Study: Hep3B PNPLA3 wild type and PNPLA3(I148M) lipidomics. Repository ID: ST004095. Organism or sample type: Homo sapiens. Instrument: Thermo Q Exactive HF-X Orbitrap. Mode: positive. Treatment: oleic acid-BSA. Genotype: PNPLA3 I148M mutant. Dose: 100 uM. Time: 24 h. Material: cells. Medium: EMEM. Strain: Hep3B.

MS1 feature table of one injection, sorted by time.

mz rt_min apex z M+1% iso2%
592.6025 16.25 5.3e5 - - -
792.6712 16.31 6.5e6 1 59 19
797.6260 16.31 4.3e6 1 56 16
730.6593 16.31 1.2e6 - - -
813.5975 16.31 1.1e6 - - -
1028.9169 16.31 1.1e6 - - -
493.3885 16.31 8.2e5 1 33 -
707.4906 16.31 7.1e5 - - -
819.6843 16.32 2.3e6 1 52 20
766.6553 16.32 2.3e6 1 52 -
771.6103 16.32 1.5e6 1 49 14
630.5793 16.32 1.2e6 1 34 -
608.5973 16.32 1.0e6 1 55 -
857.6831 16.32 8.1e5 1 61 -
1007.2889 16.34 8.3e5 - - -
591.5901 16.34 5.2e5 - - -
980.2778 16.35 6.4e6 1 94 86
1008.2895 16.35 1.0e6 1 72 41
879.7397 16.35 5.3e5 1 57 -
1027.9123 16.37 1.4e6 - - -
508.5452 16.37 1.1e6 1 29 -
990.7443 16.37 9.1e5 1 62 -
721.5749 16.38 9.4e5 1 57 -
572.5765 16.38 5.4e5 1 42 -
716.6189 16.40 1.1e6 - - -
590.5868 16.40 1.0e6 - - -
939.8481 16.43 3.8e6 1 64 23
985.8808 16.43 2.2e6 - - -
852.6435 16.43 9.3e5 1 59 -
956.8752 16.43 7.4e5 1 51 -
622.6128 16.43 5.1e5 1 53 -
313.2734 16.44 3.7e6 1 21 -
868.6779 16.44 1.5e6 1 49 -
1177.8295 16.44 8.5e5 1 66 -
868.7234 16.44 5.0e5 1 65 -
1294.1117 16.46 6.5e6 1 87 43
1158.7843 16.46 5.9e6 1 69 27
1118.7912 16.46 3.8e6 1 61 22
632.6332 16.46 3.4e6 1 45 -
841.7147 16.46 1.7e6 1 55 16
1289.1564 16.46 1.6e6 1 92 40
684.6116 16.46 1.3e6 - - -
650.6422 16.46 7.3e5 1 59 -
919.8793 16.46 6.8e5 1 88 -
794.6416 16.46 5.9e5 - - -
1310.0869 16.46 5.4e5 1 109 50
1315.1719 16.47 3.7e6 1 101 52
649.5764 16.47 3.1e6 1 44 13
832.6210 16.47 1.6e6 1 55 -
974.7503 16.47 8.6e5 - - -
214.4965 16.47 6.4e5 - - -
693.6133 16.49 1.7e6 1 39 -
1336.1006 16.49 1.2e6 1 103 48
722.6287 16.49 7.6e5 1 42 -
512.3003 16.49 5.8e5 1 53 -
648.6278 16.50 1.4e6 1 50 -
630.6180 16.50 1.0e6 1 46 -
1000.9015 16.50 7.3e5 - - -
798.6813 16.52 2.7e6 1 45 11
780.6706 16.52 6.7e5 - - -
876.8007 16.52 5.4e5 - - -
634.6129 16.53 3.8e6 1 48 29
614.5716 16.53 3.5e6 1 39 8
619.5270 16.53 3.4e6 1 40 11
616.6026 16.53 3.1e6 1 45 16
790.6866 16.53 2.6e6 1 28 -
579.5347 16.53 1.6e6 1 41 -
656.5949 16.53 1.4e6 - - -
820.6608 16.53 6.6e5 1 49 -
1216.0644 16.53 5.1e5 1 106 -
341.3049 16.55 6.3e6 1 23 -
605.5501 16.55 6.2e6 1 43 12
1242.0807 16.55 3.0e6 1 81 37
1263.1412 16.55 9.7e5 1 104 40
635.5010 16.55 9.2e5 1 45 -
965.8635 16.55 7.2e5 1 67 -
830.7084 16.55 7.1e5 - - -
1284.0695 16.55 5.4e5 1 83 -
623.5609 16.55 5.3e5 1 58 -
1268.0964 16.56 5.3e6 1 85 36
661.5166 16.56 4.9e6 1 44 15
732.5897 16.59 8.6e5 1 54 -
826.6303 16.61 8.5e5 1 54 -
697.5740 16.63 8.6e5 1 49 -
758.6057 16.64 2.6e6 1 47 -
692.6183 16.64 1.0e6 - - -
602.5845 16.66 6.2e5 - - -
580.6025 16.67 3.7e6 1 38 -
744.6973 16.67 5.5e5 1 47 -
686.5848 16.69 3.4e6 1 52 16
706.6812 16.69 6.3e5 - - -
1318.2322 16.70 5.0e6 1 85 43
654.6140 16.70 3.5e6 1 45 -
676.6710 16.70 2.9e6 1 46 14
612.6075 16.70 2.3e6 1 35 16
1296.2497 16.70 1.7e6 1 88 45
1302.2401 16.70 1.3e6 1 95 70
264.2683 16.70 9.4e5 - - -
1280.2574 16.70 7.1e5 1 117 60
856.6777 16.70 5.5e5 1 53 -
974.7499 16.72 1.6e6 1 55 30
808.6209 16.75 2.8e6 1 50 10
986.9118 16.75 7.2e5 - - -
1011.9170 16.76 2.3e6 1 89 -
989.8616 16.76 1.8e6 1 69 23
838.6302 16.76 7.6e5 1 60 23
1026.9452 16.76 5.2e5 - - -
947.9111 16.78 3.4e6 1 61 24
823.6665 16.78 1.6e6 1 50 -
838.7127 16.84 1.5e6 1 58 16
860.6943 16.84 5.0e5 1 42 -
628.5998 16.86 4.0e6 1 42 -
650.6560 16.86 2.5e6 1 46 9
674.6450 16.86 1.2e6 1 51 -
696.6257 16.86 1.0e6 1 35 -
656.6339 16.86 8.3e5 1 49 20
666.6525 16.87 3.3e6 1 41 9
660.5689 16.87 1.1e6 1 38 -
634.6132 16.87 6.0e5 1 42 -
586.5921 16.87 5.6e5 - - -
1266.2010 16.87 5.3e5 1 73 -
697.6609 16.89 5.7e5 1 61 -
714.6885 16.89 5.6e5 1 70 -
1150.8184 16.92 1.4e6 1 62 27
729.6600 16.93 2.6e6 - - -
1054.2964 16.95 3.2e6 1 99 104
688.6335 16.95 6.7e5 1 20 -
850.6288 16.97 1.5e6 1 55 19
800.6511 16.97 9.2e5 - - -
1102.8045 16.98 1.6e6 1 71 29
636.6286 16.98 1.1e6 - - -
820.7033 16.98 8.0e5 1 74 26
744.6480 16.98 6.7e5 - - -
826.6671 16.98 6.7e5 - - -
825.6565 17.00 6.4e5 - - -
746.6570 17.03 3.1e6 - - -
708.6103 17.03 1.6e6 1 36 -
876.6451 17.04 7.5e5 1 53 37
834.6789 17.06 2.6e6 1 46 16
794.6866 17.06 2.0e6 1 51 14
812.6973 17.07 6.9e6 - - -
986.8816 17.07 5.1e5 - - -
863.6984 17.09 1.1e6 1 57 -
1384.9407 17.09 8.8e5 1 81 30
747.6633 17.09 8.1e5 - - -
654.6386 17.09 6.5e5 1 43 -
723.6013 17.11 4.3e6 - - -
1367.9139 17.11 1.2e6 1 87 38
692.6662 17.12 3.1e6 1 50 14
686.5853 17.12 1.3e6 1 42 -
876.6851 17.12 1.2e6 1 56 -
612.6078 17.12 5.1e5 - - -
383.3306 17.14 1.8e6 - - -
824.6139 17.14 1.4e6 1 57 13
661.6120 17.14 8.2e5 1 55 -
1180.8292 17.15 8.4e5 1 54 29
1028.7881 17.20 8.8e5 1 56 23
662.6443 17.21 1.6e6 - - -
644.6338 17.23 1.3e6 1 54 -
745.6561 17.24 6.3e6 - - -
624.6284 17.24 1.1e6 1 50 -
776.6524 17.26 1.8e6 - - -
852.6462 17.29 3.4e6 1 77 22
650.6422 17.29 1.0e6 1 41 -
820.7023 17.29 8.3e5 1 79 52
672.6256 17.29 5.6e5 1 58 -
892.6749 17.29 5.5e5 1 55 -
838.6850 17.30 4.9e6 1 27 -
844.6787 17.30 3.7e6 1 51 48
384.3254 17.30 8.1e5 - - -
803.6727 17.30 8.0e5 1 34 -
905.6700 17.30 5.6e5 1 61 -
777.6559 17.32 9.0e5 1 37 -
1011.9166 17.33 5.5e6 1 74 29
984.9052 17.33 4.3e6 1 90 -
989.8611 17.33 3.6e6 1 71 27
874.6546 17.33 1.1e6 1 62 -
1026.9467 17.33 9.8e5 - - -
815.7891 17.33 9.2e5 1 54 -
1025.9318 17.33 8.2e5 - - -
819.7118 17.33 6.9e5 - - -
947.9108 17.35 5.0e6 1 68 22
822.5558 17.36 6.3e5 1 51 -
797.6896 17.38 5.7e5 - - -
1164.8336 17.39 6.5e6 1 74 29
620.6338 17.39 5.3e6 1 42 10
852.6838 17.39 3.4e6 1 58 21
1181.8607 17.39 1.4e6 1 79 24
642.6160 17.39 1.2e6 1 46 -
1186.8151 17.39 1.0e6 1 75 -
878.6980 17.39 9.4e5 1 56 -
369.3513 17.39 8.8e5 1 30 -
664.6713 17.39 7.1e5 - - -
636.6286 17.41 7.2e6 1 50 11
618.6180 17.41 6.5e6 1 46 -
658.6115 17.41 6.3e6 1 49 12
680.6665 17.41 1.7e6 - - -
674.5821 17.41 7.7e5 1 40 -
828.6453 17.42 6.7e5 - - -
269.2262 17.45 2.9e6 1 28 -
1128.3150 17.45 1.6e6 1 112 103
624.6279 17.45 5.7e5 1 48 -
1283.1571 17.48 6.8e6 1 94 43
1310.1676 17.48 2.2e6 1 100 59
1288.1116 17.48 1.8e6 1 91 40
673.5738 17.48 1.2e6 - - -
739.5706 17.48 6.2e5 - - -
1325.1940 17.48 6.1e5 1 77 -
694.6340 17.50 6.3e6 1 49 13
699.5892 17.50 4.5e6 1 49 -
1246.1617 17.50 2.3e6 1 82 48
715.5630 17.50 1.5e6 1 54 -
395.3517 17.50 1.3e6 1 26 -
339.2892 17.50 1.1e6 1 23 -
367.3356 17.50 5.3e5 - - -
659.5959 17.51 1.2e6 1 43 -
834.7169 17.51 1.0e6 1 67 -
839.6765 17.51 8.6e5 1 55 -
600.6075 17.51 5.4e5 1 39 -
860.7333 17.53 1.4e6 1 73 -
865.6886 17.53 1.1e6 1 57 -
650.6423 17.53 6.7e5 - - -
887.7475 17.54 7.4e5 - - -
891.7040 17.54 6.4e5 - - -
995.9103 17.56 7.3e5 1 73 -
725.6085 17.56 6.1e5 - - -
656.6314 17.59 3.1e6 1 45 -
678.6875 17.59 1.8e6 1 41 -
271.1514 17.60 1.4e6 - - -
647.5584 17.60 7.1e5 1 46 -
824.6817 17.60 5.1e5 - - -
816.6494 17.63 1.8e6 1 56 30
673.5742 17.63 1.1e6 1 47 -
936.7661 17.63 6.4e5 1 66 -
822.6733 17.65 2.7e6 1 57 -
786.6376 17.66 7.3e5 1 41 -
676.6603 17.67 6.7e6 1 48 10
698.6422 17.67 4.8e6 1 50 12
658.6495 17.67 4.3e6 1 50 21
720.6976 17.67 1.0e6 1 51 -
630.6160 17.72 1.6e6 1 42 -
652.6722 17.72 8.4e5 1 49 -
638.6471 17.77 5.3e5 1 52 -
1030.8046 17.82 1.1e6 1 71 34
339.2892 17.83 8.2e5 1 25 -
1061.7755 17.83 7.8e5 1 66 -
936.7661 17.83 5.2e5 1 57 -
1056.8201 17.85 5.9e6 1 68 23
603.5342 17.85 2.1e6 1 41 13
856.6772 17.86 1.3e6 1 51 16
577.5185 17.86 7.3e5 - - -
829.7162 17.88 3.8e6 1 54 -
862.7489 17.88 3.5e6 1 68 -
656.6304 17.88 2.4e6 1 52 -
678.6869 17.88 2.1e6 1 43 -
836.7328 17.88 1.7e6 1 57 -
614.6235 17.88 1.2e6 1 44 -
1202.3344 17.88 1.1e6 1 117 -
912.7645 17.88 1.0e6 1 64 -
760.6913 17.88 7.3e5 1 58 -
841.6838 17.88 5.1e5 - - -
694.6817 17.89 4.7e6 1 43 11
867.7043 17.89 1.8e6 1 57 -
688.6004 17.89 1.7e6 1 53 -
383.3306 17.89 1.3e6 - - -
1322.2647 17.89 1.0e6 1 102 50
886.7495 17.92 8.8e5 - - -
840.7295 17.92 8.4e5 - - -
831.7219 17.94 6.3e5 - - -
888.7073 17.94 5.8e5 1 68 -
834.7181 17.95 1.0e6 1 75 -
812.6767 17.97 6.7e5 - - -
735.5689 17.98 9.2e5 1 49 23
762.6598 18.00 6.2e5 1 64 -
721.5799 18.00 5.6e5 1 53 -
895.7358 18.01 2.3e6 - - -
855.7429 18.01 7.5e5 - - -
911.7072 18.01 5.5e5 1 54 -
838.6914 18.03 1.7e6 1 57 18
869.7188 18.03 1.1e6 1 36 -
843.6465 18.03 5.5e5 1 53 -
217.1045 18.05 8.1e5 - - -
852.6445 18.08 1.2e6 1 52 -
689.6430 18.08 6.8e5 1 41 -
995.9106 18.11 1.4e6 1 60 25
938.7802 18.12 1.5e6 1 78 -
888.7646 18.14 3.1e6 - - -
914.7226 18.15 1.2e6 1 60 20
796.6990 18.15 6.1e5 1 32 -
817.6100 18.17 3.2e6 1 68 18
839.6617 18.17 3.1e6 1 60 18
622.6496 18.17 2.3e6 1 42 11
711.5682 18.17 5.9e5 1 57 -
795.6283 18.19 5.1e6 1 59 21
652.6601 18.19 1.5e6 1 43 -
833.5837 18.19 9.0e5 1 54 -
854.6975 18.19 5.9e5 1 79 -
895.7354 18.20 4.2e6 1 63 -
917.7940 18.20 2.9e6 1 57 -
855.7432 18.20 1.4e6 1 61 21
911.7077 18.20 9.8e5 1 57 -
573.4876 18.20 9.1e5 1 44 -
864.7639 18.22 4.9e6 1 60 -
940.7384 18.22 3.1e6 1 66 24
869.7200 18.22 2.5e6 1 59 -
945.6936 18.22 8.9e5 1 64 -
881.7593 18.22 7.2e5 1 65 23
885.6934 18.22 5.5e5 - - -
864.7073 18.23 3.5e6 1 63 -
921.7503 18.23 1.2e6 - - -
838.7480 18.23 1.1e6 1 52 -
1277.3552 18.23 1.0e6 1 88 62
1276.3525 18.23 7.7e5 - - -
1388.9595 18.25 1.4e6 1 89 -
869.6643 18.25 9.1e5 1 56 -
839.6975 18.25 5.2e5 - - -
1438.9742 18.25 5.2e5 1 92 -
788.6754 18.26 1.7e6 1 62 -
793.6321 18.26 5.4e5 1 60 -
762.6601 18.26 5.1e5 1 55 -
828.6822 18.28 5.0e5 - - -
964.7960 18.29 3.5e6 1 71 -
969.7519 18.29 1.8e6 1 64 -
991.8086 18.29 6.2e5 - - -
938.7799 18.31 1.7e6 1 73 -
1016.7694 18.31 6.8e5 1 74 -
1414.9741 18.32 5.5e6 1 88 41
888.7643 18.32 3.0e6 1 75 -
664.6620 18.32 1.3e6 - - -
893.7217 18.32 1.1e6 - - -
646.6504 18.32 8.8e5 1 54 -
1419.9270 18.32 5.9e5 1 105 55
1464.9901 18.34 1.7e6 1 90 -
234.0970 18.34 8.0e5 - - -
1397.9483 18.34 7.6e5 1 94 52
722.6652 18.35 6.0e6 1 53 16
727.6201 18.35 2.2e6 1 54 -
423.3828 18.35 1.2e6 1 32 -
696.6498 18.35 1.1e6 1 51 -
712.6445 18.35 1.0e6 - - -
898.7212 18.35 1.0e6 1 89 -
339.2891 18.35 9.0e5 - - -
688.6323 18.37 6.7e5 - - -
738.6603 18.39 3.4e6 1 51 13
652.6600 18.39 1.1e6 1 46 -
946.7541 18.39 8.8e5 - - -
940.7394 18.40 6.5e6 1 61 -
890.7231 18.40 5.2e6 1 65 -
934.8045 18.40 1.6e6 1 78 30
871.7337 18.40 1.1e6 - - -
895.6788 18.40 1.0e6 1 70 -
945.6953 18.40 9.8e5 1 90 -
852.7104 18.40 7.7e5 1 83 -
743.6169 18.40 7.4e5 1 50 -
549.4870 18.40 5.7e5 - - -
864.7074 18.42 2.1e6 1 78 -
883.7743 18.42 2.0e6 - - -
946.8260 18.42 1.8e6 1 43 14
1423.9632 18.42 1.6e6 1 83 52
1445.9417 18.42 1.1e6 1 78 63
921.6940 18.42 8.2e5 - - -
662.6807 18.43 2.4e6 1 49 -
1084.8512 18.43 9.7e5 1 77 27
925.7738 18.43 9.7e5 - - -
908.7876 18.43 7.1e5 - - -
764.6756 18.45 7.2e6 1 50 15
916.7383 18.45 3.8e6 - - -
1491.0054 18.45 2.1e6 1 83 -
769.6309 18.45 1.6e6 1 54 -
918.7444 18.45 8.8e5 - - -
902.8176 18.45 5.9e5 - - -
876.8022 18.45 5.8e5 1 67 -
369.3513 18.46 2.1e6 1 30 -
971.7100 18.47 3.1e6 1 67 23
994.7716 18.47 1.5e6 1 35 -
987.6832 18.47 1.3e6 1 65 -
1058.8355 18.49 2.9e6 1 68 27
964.7955 18.49 2.8e6 - - -
830.6972 18.49 1.5e6 1 50 -
1402.9735 18.49 1.1e6 1 91 39
605.5496 18.49 1.1e6 1 44 -
819.6460 18.49 9.2e5 1 55 -
805.6854 18.49 8.1e5 - - -
844.6799 18.49 7.9e5 - - -
846.6632 18.49 7.6e5 1 33 -
929.7556 18.49 5.2e5 - - -
814.6914 18.50 4.3e6 - - -
878.7240 18.50 1.1e6 1 70 -
604.5378 18.50 9.5e5 - - -
696.6496 18.50 8.7e5 - - -
776.7485 18.50 5.5e5 - - -
591.4978 18.50 5.1e5 - - -
835.6196 18.50 5.1e5 - - -
914.7802 18.52 2.4e6 1 70 -
1449.9787 18.52 1.3e6 1 81 45
887.6890 18.52 1.1e6 1 73 -
903.6614 18.52 1.1e6 1 68 -
813.6838 18.52 9.8e5 - - -
909.7433 18.52 7.9e5 1 86 30
1471.9558 18.52 7.9e5 1 103 74
